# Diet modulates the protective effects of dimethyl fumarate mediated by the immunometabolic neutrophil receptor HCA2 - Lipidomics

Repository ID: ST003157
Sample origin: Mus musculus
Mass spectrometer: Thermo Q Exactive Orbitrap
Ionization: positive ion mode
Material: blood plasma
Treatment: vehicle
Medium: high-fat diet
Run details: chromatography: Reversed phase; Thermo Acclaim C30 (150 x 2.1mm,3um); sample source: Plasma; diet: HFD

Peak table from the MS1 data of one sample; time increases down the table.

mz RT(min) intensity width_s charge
770.570 12.27 1.0e6 10 1
804.552 12.27 7.2e5 71 -
890.527 12.27 6.0e5 10 -
629.551 12.27 5.3e5 13 -
847.639 12.27 4.1e5 20 -
958.516 12.27 4.0e5 10 -
944.556 12.27 3.1e5 19 -
641.588 12.27 2.6e5 10 -
652.539 12.27 2.6e5 10 -
643.530 12.32 5.6e6 15 1
958.690 12.32 4.0e6 15 1
844.619 12.32 3.9e6 15 1
625.520 12.32 3.4e6 15 1
637.556 12.32 3.2e6 14 1
681.486 12.32 2.6e6 13 1
800.560 12.32 2.5e6 14 1
1309.039 12.32 1.7e6 13 -
1411.112 12.32 1.6e6 14 1
589.481 12.32 1.2e6 14 1
339.289 12.32 9.2e5 15 -
589.556 12.32 9.0e5 15 1
1477.121 12.32 8.2e5 17 1
1437.127 12.32 7.9e5 17 1
1451.107 12.32 7.0e5 19 1
1501.118 12.32 5.2e5 10 1
853.607 12.32 5.0e5 14 -
741.545 12.32 4.0e5 19 -
1475.105 12.32 3.0e5 10 -
549.488 12.32 2.6e5 13 -
912.607 12.32 2.3e5 10 -
857.586 12.32 2.1e5 44 -
1461.127 12.37 1.6e6 12 1
792.589 12.37 1.5e6 16 1
886.591 12.37 1.3e6 25 1
890.663 12.37 6.9e5 38 1
954.579 12.37 3.1e5 19 -
958.573 12.37 3.0e5 22 -
770.606 12.43 8.8e6 19 1
1503.136 12.43 2.3e6 13 1
890.586 12.43 1.7e6 25 1
